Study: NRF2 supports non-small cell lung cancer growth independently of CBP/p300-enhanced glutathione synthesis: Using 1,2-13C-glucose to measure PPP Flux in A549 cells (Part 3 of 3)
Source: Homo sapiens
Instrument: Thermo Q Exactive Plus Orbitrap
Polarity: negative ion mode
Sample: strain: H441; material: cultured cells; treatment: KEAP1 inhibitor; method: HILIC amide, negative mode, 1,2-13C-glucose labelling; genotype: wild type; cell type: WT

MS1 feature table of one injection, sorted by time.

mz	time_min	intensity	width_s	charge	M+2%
61.017	2.05	4.6e6	3	-	-
147.976	2.05	3.4e5	2	-	-
65.013	2.06	2.6e6	10	-	-
214.832	2.06	1.4e6	3	-	-
212.834	2.06	1.3e6	3	-	-
216.830	2.06	5.4e5	3	-	-
354.044	2.06	4.8e5	3	-	-
195.087	2.06	1.4e6	5	1	-
161.062	2.06	3.0e5	4	-	-
127.896	2.07	1.2e6	2	-	-
231.055	2.07	6.6e5	2	-	-
189.076	2.07	3.8e5	3	-	-
217.011	2.07	3.0e5	4	-	-
220.065	2.07	2.9e5	8	-	-
233.052	2.07	2.8e5	2	-	-
192.066	2.07	2.2e6	6	-	-
82.953	2.07	1.1e6	7	-	-
239.040	2.07	1.1e6	3	-	-
357.240	2.07	7.8e5	2	1	-
153.868	2.07	5.8e5	18	-	-
155.865	2.07	3.8e5	17	-	-
94.924	2.08	5.1e6	1	-	-
84.950	2.08	4.4e5	11	-	-
238.043	2.08	3.2e5	3	-	-
212.950	2.08	8.3e5	4	-	-
180.992	2.08	5.1e5	18	-	-
242.983	2.08	4.4e6	9	1	-
169.833	2.08	2.2e6	23	-	-
294.032	2.08	2.2e6	3	1	38
223.798	2.08	1.3e6	6	-	-
154.936	2.08	9.0e5	4	-	-
327.135	2.08	4.8e5	3	-	-
268.801	2.08	3.5e5	5	-	-
152.939	2.09	2.7e6	4	-	-
96.975	2.09	1.4e6	6	-	-
122.975	2.09	1.2e6	9	-	-
221.800	2.09	1.0e6	5	-	-
225.796	2.09	7.7e5	6	-	-
176.961	2.09	6.9e5	6	-	-
95.951	2.09	6.6e5	38	-	-
165.981	2.09	4.7e5	7	-	-
173.039	2.09	3.3e5	4	-	-
180.077	2.09	2.9e5	2	-	-
164.983	2.09	2.9e5	16	-	-
224.067	2.09	1.5e6	3	1	-
79.956	2.09	7.5e5	3	-	-
95.983	2.09	4.9e5	2	-	-
174.964	2.10	1.8e6	5	-	-
171.042	2.10	8.7e5	5	-	-
200.960	2.10	4.2e5	4	-	-
167.836	2.10	1.8e6	24	-	-
171.831	2.10	1.1e6	25	-	-
173.967	2.11	5.1e5	5	-	-
128.009	2.11	4.8e5	4	-	-
127.896	2.11	1.9e6	18	-	-
446.768	2.12	4.4e5	9	-	-
168.024	2.13	1.8e6	63	-	-
201.026	2.13	6.8e5	4	-	-
79.956	2.13	6.0e5	9	-	-
114.935	2.14	3.6e6	5	-	-
233.077	2.14	3.6e5	7	-	-
170.023	2.14	2.8e5	6	-	-
238.049	2.14	2.9e5	6	-	-
222.090	2.15	3.1e6	3	1	32
115.014	2.15	6.7e5	5	-	-
158.020	2.15	4.8e5	6	-	-
61.017	2.15	3.6e6	2	-	-
134.046	2.15	2.6e6	8	1	-
178.050	2.15	1.5e6	7	-	-
346.872	2.16	5.0e6	36	-	-
348.870	2.16	3.8e6	35	-	-
135.894	2.16	1.6e6	6	-	-
158.938	2.16	1.3e6	52	-	-
173.828	2.16	3.1e5	13	-	-
136.891	2.16	4.6e6	7	-	-
350.867	2.16	7.2e5	27	-	-
138.859	2.16	6.8e5	39	-	-
467.161	2.17	6.7e5	10	-	-
145.024	2.17	5.2e5	6	-	-
213.017	2.17	4.5e5	13	-	-
248.846	2.17	3.6e5	8	-	-
61.017	2.19	3.3e6	2	-	-
136.862	2.19	4.1e6	43	-	-
136.891	2.20	4.2e6	4	-	-
61.017	2.20	3.4e6	9	-	-
168.013	2.21	3.7e5	14	-	-
192.052	2.21	3.6e5	6	-	-
243.171	2.21	3.3e5	7	-	-
225.064	2.22	3.6e5	7	-	-
135.030	2.23	3.3e5	7	-	-
114.935	2.24	1.9e6	9	-	-
302.928	2.27	5.0e5	23	-	-
252.069	2.27	3.2e5	9	-	-
281.045	2.27	2.8e5	6	-	-
241.965	2.27	3.2e5	9	-	-
136.891	2.28	4.2e6	2	-	-
243.062	2.28	8.7e5	7	1	-
245.034	2.28	7.6e5	18	-	-
242.961	2.28	5.4e5	20	-	-
266.998	2.29	2.9e5	14	-	-
250.072	2.30	9.8e5	8	-	-
135.894	2.30	1.6e6	13	-	-
356.916	2.30	4.7e5	22	-	-
136.891	2.31	4.3e6	2	-	-
247.031	2.31	2.9e5	12	-	-
79.956	2.31	6.5e5	6	-	-
301.052	2.31	3.4e5	47	-	-
163.039	2.31	4.5e5	3	-	-
112.050	2.32	1.6e6	7	-	-
207.029	2.32	1.3e6	3	-	-
303.013	2.32	1.2e6	53	-	-
302.066	2.32	8.4e5	7	-	-
148.027	2.32	8.4e5	6	-	-
172.097	2.32	3.5e5	3	-	-
304.063	2.32	3.2e5	6	-	-
343.224	2.32	6.6e5	3	1	-
150.024	2.32	2.8e5	6	-	-
136.891	2.33	4.0e6	2	-	-
115.014	2.33	1.2e6	1	-	-
255.026	2.33	3.0e5	9	-	-
135.970	2.33	9.2e5	37	-	-
168.066	2.34	6.0e5	18	-	-
209.934	2.34	3.5e5	26	-	-
250.982	2.34	5.3e5	42	-	-
324.086	2.34	4.1e5	6	-	-
243.986	2.34	3.4e5	6	-	-
254.023	2.35	1.7e6	11	-	-
253.026	2.35	4.0e5	12	1	-
277.978	2.35	3.4e5	23	-	-
249.977	2.35	1.5e6	171	-	-
275.036	2.35	6.6e5	52	-	-
193.997	2.35	4.9e5	5	-	-
305.010	2.35	4.4e5	52	-	-
96.959	2.35	2.9e5	52	-	-
158.020	2.35	5.1e6	6	-	-
186.025	2.35	7.5e5	16	-	-
61.017	2.36	3.1e6	1	-	-
115.014	2.36	2.5e6	2	1	-
208.934	2.37	3.0e6	32	-	-
210.931	2.37	1.3e6	31	-	-
253.019	2.37	3.8e5	11	-	-
159.023	2.37	2.8e5	5	-	-
114.030	2.37	2.8e5	5	-	-
278.975	2.38	7.6e5	23	-	-
275.982	2.38	5.2e5	23	-	-
183.015	2.38	5.1e5	3	-	-
185.022	2.38	2.9e5	11	-	-
61.017	2.39	3.0e6	2	-	-
90.018	2.39	1.9e6	2	-	-
355.919	2.39	2.8e5	19	-	-
311.912	2.40	4.8e5	26	-	-
140.009	2.40	3.0e5	5	-	-
355.838	2.40	9.1e5	42	-	-
61.017	2.40	3.0e6	4	-	-
254.939	2.40	1.2e6	36	-	-
281.055	2.40	7.2e5	7	1	37
313.909	2.40	4.5e5	23	-	-
236.928	2.40	3.4e5	42	-	-
136.891	2.41	3.7e6	1	-	-
330.919	2.41	3.0e6	34	-	-
276.978	2.41	1.8e6	26	-	-
127.896	2.41	9.6e5	2	-	-
398.104	2.41	4.4e5	57	-	-
248.846	2.41	3.8e5	14	-	-
434.893	2.41	2.9e5	19	-	-
332.916	2.41	1.3e6	28	-	-
314.905	2.41	6.8e5	42	-	-
192.060	2.41	6.1e5	22	-	-
380.906	2.41	5.4e5	22	-	-
300.968	2.41	5.2e5	42	1	-
252.941	2.43	2.8e6	41	-	-
329.923	2.43	8.6e5	35	-	-
234.931	2.43	8.5e5	43	-	-
190.054	2.43	2.5e6	34	1	-
331.919	2.43	8.5e5	27	-	-
162.041	2.44	2.1e6	7	-	-
312.909	2.44	1.6e6	44	-	-
127.896	2.44	8.7e5	14	-	-
136.891	2.47	3.5e6	4	-	-
135.894	2.47	1.4e6	4	-	-
199.953	2.47	8.6e5	46	-	-
216.964	2.47	2.8e5	19	-	-
61.017	2.48	2.5e6	5	-	-
288.909	2.48	3.0e5	28	-	-
249.100	2.49	3.5e5	9	-	-
251.945	2.50	7.4e5	30	-	-
253.942	2.50	5.7e5	25	-	-
317.124	2.51	3.6e5	5	-	-
112.014	2.51	4.5e5	10	-	-
192.033	2.52	2.2e6	42	-	-
257.925	2.52	7.9e5	41	-	-
249.970	2.52	5.8e5	168	-	-
275.935	2.52	3.6e5	39	-	-
136.891	2.53	3.6e6	4	-	-
258.921	2.53	2.7e6	43	-	-
197.957	2.53	1.8e6	43	-	-
357.835	2.53	9.1e5	42	-	-
114.935	2.53	5.2e5	6	-	-
222.990	2.53	5.0e5	21	-	-
359.833	2.53	3.7e5	26	-	-
